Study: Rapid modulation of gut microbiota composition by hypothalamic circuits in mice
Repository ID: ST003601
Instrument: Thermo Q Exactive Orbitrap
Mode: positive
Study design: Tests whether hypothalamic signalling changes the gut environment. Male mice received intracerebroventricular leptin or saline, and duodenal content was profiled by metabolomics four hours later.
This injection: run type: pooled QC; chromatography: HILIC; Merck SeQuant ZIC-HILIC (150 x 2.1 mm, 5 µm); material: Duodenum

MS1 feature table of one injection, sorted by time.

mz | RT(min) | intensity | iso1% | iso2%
215.9793 | 26.95 | 7.8e4 | - | -
174.9533 | 26.95 | 6.8e4 | - | -
110.0599 | 26.95 | 6.6e4 | - | -
196.1080 | 26.95 | 3.1e4 | - | -
231.1701 | 26.95 | 3.0e4 | - | -
190.0197 | 26.95 | 2.9e4 | - | -
165.1121 | 26.95 | 2.9e4 | - | -
159.1127 | 26.95 | 2.8e4 | - | -
73.0841 | 26.95 | 2.7e4 | - | -
104.0706 | 27.06 | 1.4e6 | - | -
181.0718 | 27.06 | 6.0e4 | - | -
326.3048 | 27.06 | 3.2e4 | - | -
211.1075 | 27.06 | 2.6e4 | - | -
392.3152 | 27.11 | 3.3e4 | - | -
149.0742 | 27.11 | 2.7e4 | - | -
83.0808 | 27.16 | 2.1e5 | - | -
72.0808 | 27.22 | 3.9e5 | - | -
61.0399 | 27.22 | 3.2e5 | - | -
224.8920 | 27.22 | 4.2e4 | - | -
226.1646 | 27.22 | 2.9e4 | - | -
214.2527 | 27.22 | 2.8e4 | - | -
74.0965 | 27.27 | 9.5e5 | - | -
123.0552 | 27.27 | 6.7e5 | - | -
108.0682 | 27.27 | 6.1e5 | - | -
79.9898 | 27.27 | 5.2e5 | - | -
94.0525 | 27.27 | 5.2e5 | - | -
67.0418 | 27.27 | 4.4e5 | - | -
192.9444 | 27.27 | 4.1e5 | - | -
74.0601 | 27.27 | 3.5e5 | - | -
165.9254 | 27.27 | 1.8e5 | - | -
82.0527 | 27.27 | 7.7e4 | - | -
181.8992 | 27.27 | 7.0e4 | - | -
167.9224 | 27.27 | 6.6e4 | - | -
249.8438 | 27.27 | 5.2e4 | - | -
125.9388 | 27.27 | 4.6e4 | - | -
114.0721 | 27.27 | 3.9e4 | - | -
225.1231 | 27.27 | 3.4e4 | - | -
230.2112 | 27.27 | 3.3e4 | - | -
79.0430 | 27.27 | 3.1e4 | - | -
134.0712 | 27.27 | 3.1e4 | - | -
307.8023 | 27.27 | 3.0e4 | - | -
156.0654 | 27.27 | 2.9e4 | - | -
222.1343 | 27.27 | 2.7e4 | - | -
156.1131 | 27.27 | 2.6e4 | - | -
76.0393 | 27.33 | 8.3e5 | 2 | -
83.0578 | 27.33 | 4.8e5 | - | -
81.0424 | 27.33 | 1.5e5 | - | -
84.0442 | 27.33 | 6.7e4 | - | -
96.0573 | 27.33 | 5.8e4 | - | -
104.1069 | 27.38 | 1.3e6 | - | -
110.0598 | 27.38 | 5.3e4 | - | -
186.1236 | 27.43 | 2.7e4 | - | -
209.1381 | 27.43 | 2.5e4 | - | -
158.0924 | 27.43 | 2.5e4 | - | -
135.0790 | 27.48 | 2.8e4 | - | -
168.1130 | 27.48 | 2.5e4 | - | -
138.9064 | 27.48 | 2.5e4 | - | -
108.0681 | 27.54 | 6.1e5 | - | -
223.8838 | 27.54 | 3.9e4 | - | -
183.9650 | 27.54 | 3.0e4 | - | -
74.0964 | 27.59 | 8.8e5 | - | -
82.0481 | 27.59 | 8.7e5 | - | -
148.9933 | 27.59 | 8.1e5 | - | -
425.3370 | 27.59 | 6.7e4 | - | -
247.8468 | 27.59 | 5.1e4 | - | -
372.2893 | 27.59 | 3.5e4 | - | -
104.0369 | 27.59 | 2.6e4 | - | -
79.9897 | 27.64 | 5.0e5 | - | -
66.0340 | 27.64 | 2.7e5 | - | -
230.9147 | 27.64 | 1.7e5 | - | -
184.9329 | 27.64 | 1.5e5 | - | -
81.0472 | 27.64 | 1.4e5 | - | -
186.9299 | 27.64 | 9.2e4 | - | -
81.0254 | 27.64 | 6.5e4 | - | -
114.0338 | 27.64 | 4.1e4 | - | -
189.8882 | 27.64 | 4.1e4 | - | -
146.0600 | 27.64 | 2.9e4 | - | -
212.1392 | 27.64 | 2.6e4 | - | -
132.0767 | 27.70 | 4.5e5 | - | -
110.0599 | 27.70 | 6.1e4 | - | -
154.0607 | 27.70 | 3.5e4 | - | -
159.0276 | 27.70 | 2.8e4 | - | -
263.0241 | 27.70 | 2.6e4 | - | -
94.0525 | 27.75 | 5.5e5 | - | -
60.0447 | 27.75 | 4.8e5 | - | -
61.0399 | 27.75 | 3.7e5 | - | -
60.0810 | 27.75 | 3.1e5 | - | -
84.0442 | 27.75 | 7.6e4 | - | -
92.0592 | 27.75 | 3.5e4 | - | -
90.0885 | 27.75 | 3.3e4 | - | -
305.8052 | 27.75 | 3.1e4 | - | -
89.0791 | 27.75 | 2.6e4 | - | -
139.0947 | 27.75 | 2.5e4 | - | -
83.0579 | 27.80 | 6.1e5 | - | -
109.0760 | 27.86 | 2.9e4 | - | -
292.2266 | 27.86 | 2.5e4 | - | -
107.9668 | 27.91 | 1.3e6 | - | -
83.0579 | 27.91 | 6.4e5 | - | -
96.0574 | 27.91 | 6.1e4 | - | -
191.8852 | 27.91 | 3.1e4 | - | -
156.1129 | 27.91 | 2.5e4 | - | -
74.0965 | 27.96 | 7.9e5 | - | -
79.9898 | 27.96 | 4.2e5 | - | -
83.0800 | 27.96 | 2.2e5 | - | -
74.0601 | 28.02 | 3.3e5 | - | -
230.2112 | 28.02 | 2.6e4 | - | -
81.0647 | 28.12 | 5.3e4 | - | -
83.0802 | 28.17 | 2.5e5 | - | -
102.0913 | 28.23 | 6.6e5 | - | -
68.0451 | 28.23 | 3.2e4 | - | -
84.0622 | 28.28 | 6.8e4 | - | -
107.9668 | 28.34 | 1.4e6 | - | -
123.0552 | 28.34 | 6.6e5 | - | -
88.0393 | 28.34 | 5.5e5 | - | -
115.0698 | 28.34 | 5.2e5 | - | -
61.0399 | 28.34 | 4.1e5 | - | -
110.0600 | 28.34 | 6.2e4 | - | -
81.0257 | 28.34 | 6.0e4 | - | -
114.0335 | 28.34 | 3.5e4 | - | -
164.0917 | 28.34 | 3.3e4 | - | -
112.0757 | 28.34 | 2.9e4 | - | -
441.3398 | 28.34 | 2.8e4 | - | -
108.0681 | 28.39 | 6.3e5 | - | -
94.0525 | 28.39 | 5.1e5 | - | -
84.0443 | 28.39 | 1.0e5 | - | -
198.9066 | 28.39 | 4.8e4 | - | -
300.2893 | 28.39 | 4.3e4 | - | -
223.0823 | 28.39 | 2.8e4 | - | -
197.1283 | 28.39 | 2.7e4 | - | -
172.1331 | 28.39 | 2.6e4 | - | -
142.1168 | 28.39 | 2.6e4 | - | -
91.0883 | 28.39 | 2.5e4 | - | -
137.0457 | 28.44 | 1.3e6 | - | -
74.0964 | 28.44 | 8.1e5 | - | -
60.0447 | 28.44 | 6.9e5 | 5 | -
225.9593 | 28.44 | 1.0e5 | - | -
96.0574 | 28.44 | 7.9e4 | - | -
196.9097 | 28.44 | 5.4e4 | - | -
192.1018 | 28.44 | 3.6e4 | - | -
196.0968 | 28.44 | 3.3e4 | - | -
134.0447 | 28.44 | 3.3e4 | - | -
848.7663 | 28.44 | 3.3e4 | - | -
224.1392 | 28.44 | 3.1e4 | - | -
136.1120 | 28.44 | 3.0e4 | - | -
169.1333 | 28.44 | 2.8e4 | - | -
194.0481 | 28.44 | 2.8e4 | - | -
192.0766 | 28.44 | 2.8e4 | - | -
205.8623 | 28.44 | 2.6e4 | - | -
105.1103 | 28.44 | 2.6e4 | - | -
292.2266 | 28.44 | 2.5e4 | - | -
105.0423 | 28.50 | 1.5e6 | - | -
130.1590 | 28.50 | 7.1e5 | - | -
88.0392 | 28.50 | 6.2e5 | - | -
60.0810 | 28.50 | 3.3e5 | - | -
83.0812 | 28.50 | 2.5e5 | - | -
66.0340 | 28.50 | 2.3e5 | - | -
227.9563 | 28.50 | 6.5e4 | - | -
267.1716 | 28.50 | 5.9e4 | - | -
228.1340 | 28.50 | 4.6e4 | - | -
158.0811 | 28.50 | 3.8e4 | - | -
283.1033 | 28.50 | 2.8e4 | - | -
137.0513 | 28.50 | 2.7e4 | - | -
124.0392 | 28.50 | 2.6e4 | - | -
104.0705 | 28.55 | 8.2e5 | - | -
114.0988 | 28.55 | 3.1e4 | - | -
65.0262 | 28.55 | 2.7e4 | - | -
83.0805 | 28.60 | 3.4e5 | - | -
662.5705 | 28.65 | 2.5e4 | - | -
370.3544 | 28.76 | 3.1e4 | - | -
786.5990 | 28.76 | 3.1e4 | - | -
74.0964 | 28.82 | 7.6e5 | - | -
79.9898 | 28.82 | 4.4e5 | - | -
83.0805 | 28.82 | 3.8e5 | - | -
139.0501 | 28.82 | 8.4e4 | - | -
503.5007 | 28.82 | 4.7e4 | - | -
142.0611 | 28.82 | 3.3e4 | - | -
172.1330 | 28.82 | 3.0e4 | - | -
60.0810 | 28.87 | 3.5e5 | - | -
123.0997 | 28.87 | 4.9e4 | - | -
284.2943 | 28.87 | 2.9e4 | - | -
107.9667 | 28.92 | 1.0e6 | - | -
76.0393 | 28.92 | 5.4e5 | - | -
181.0970 | 28.92 | 3.4e4 | - | -
222.1344 | 28.92 | 3.1e4 | - | -
388.3049 | 28.92 | 3.1e4 | - | -
480.3676 | 28.92 | 2.7e4 | - | -
150.0913 | 28.92 | 2.5e4 | - | -
84.0574 | 28.98 | 1.1e6 | - | -
79.9897 | 28.98 | 4.3e5 | - | -
96.0574 | 28.98 | 5.8e4 | - | -
256.2631 | 28.98 | 5.2e4 | - | -
220.9772 | 28.98 | 4.7e4 | - | -
171.1126 | 28.98 | 3.5e4 | - | -
154.0607 | 28.98 | 3.2e4 | - | -
179.1177 | 28.98 | 3.1e4 | - | -
348.3105 | 28.98 | 2.9e4 | - | -
196.1080 | 28.98 | 2.7e4 | - | -
211.1077 | 28.98 | 2.7e4 | - | -
108.0681 | 29.03 | 5.9e5 | - | -
61.0399 | 29.03 | 4.8e5 | - | -
